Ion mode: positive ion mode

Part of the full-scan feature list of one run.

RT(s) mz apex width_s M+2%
42 225.988 1.7e2 4 -
42 638.886 1.5e2 4 -
43 109.999 7.8e2 4 -
43 213.914 4.3e2 3 -
43 182.961 3.9e2 5 -
43 200.972 3.4e2 3 -
43 641.875 2.0e2 3 -
43 114.988 1.9e2 5 -
43 640.883 1.9e2 4 -
43 231.927 1.7e2 3 -
43 112.968 1.7e2 4 -
43 639.884 1.6e2 4 -
43 672.827 1.5e2 3 -
43 224.990 1.5e2 4 -
43 299.903 1.5e2 4 -
43 183.964 1.4e2 4 -
43 700.791 1.3e2 4 79
43 384.924 1.2e2 3 -
43 673.824 1.1e2 3 -
43 383.932 1.1e2 4 -
43 441.878 8.3e1 3 -
43 223.988 4.3e2 4 -
43 140.960 4.1e2 4 -
43 254.942 3.8e2 4 -
43 111.010 2.9e2 5 -
43 112.007 2.9e2 5 -
43 669.838 2.2e2 3 -
43 671.839 2.2e2 3 -
43 670.837 1.8e2 3 -
43 224.994 1.6e2 4 -
43 382.930 1.5e2 4 -
43 151.037 1.4e2 4 -
43 642.871 1.4e2 5 -
43 268.950 1.3e2 4 -
43 202.974 1.2e2 4 -
43 414.886 1.1e2 4 -
43 415.882 1.1e2 4 -
43 201.977 1.0e2 4 -
43 410.925 7.8e1 3 -
44 184.962 1.6e2 4 -
44 128.021 1.5e2 5 -
44 244.871 1.4e2 4 -
46 472.818 9.1e1 2 -
47 544.728 5.7e2 3 -
47 526.756 3.0e2 3 -
47 442.797 2.4e2 3 -
47 794.613 1.5e2 2 -
47 694.679 1.1e2 4 -
47 778.636 1.0e2 2 -
47 358.836 8.7e1 3 -
47 458.768 8.8e2 3 -
47 716.613 3.3e2 3 -
47 274.874 2.4e2 3 -
47 800.578 2.0e2 3 -
47 802.572 1.8e2 2 -
47 294.848 1.2e2 3 -
47 1136.428 1.1e2 2 -
48 290.843 2.5e3 3 -
48 206.878 1.6e3 3 -
48 542.729 1.1e3 3 -
48 292.847 9.0e2 3 -
48 208.885 5.4e2 4 -
48 460.768 4.4e2 3 -
48 380.767 3.7e2 2 -
48 374.812 1.9e2 3 -
48 626.689 1.8e2 4 -
48 710.653 1.8e2 2 -
48 291.851 1.2e2 2 -
48 880.577 1.1e2 3 -
48 190.914 1.1e2 3 -
48 122.921 1.1e3 3 -
48 212.846 4.4e2 5 -
48 124.923 2.4e2 3 -
49 112.897 5.5e2 2 -
49 114.895 3.0e2 2 -
50 204.871 2.4e2 2 -
50 105.112 1.1e2 2 -
50 185.034 2.1e2 4 -
50 305.135 1.2e2 3 -
50 348.778 9.0e1 5 -
50 446.758 7.8e1 2 -
51 186.018 2.2e2 3 -
51 174.894 1.6e2 5 -
51 258.112 1.5e2 3 -
51 130.046 4.9e2 3 -
51 102.055 1.7e2 4 -
52 148.055 6.3e2 4 -
52 215.020 1.5e2 4 -
52 104.071 1.2e2 2 -
52 147.075 2.7e2 4 -
53 219.028 1.5e2 6 -
54 455.116 3.6e2 3 -
54 381.080 2.6e2 2 -
54 138.052 4.3e2 2 -
55 293.062 6.9e2 2 -
55 263.014 7.2e2 9 -
55 148.060 3.2e2 5 -
56 543.130 1.0e3 3 14
56 116.069 3.5e2 3 -
56 325.111 5.0e2 2 -
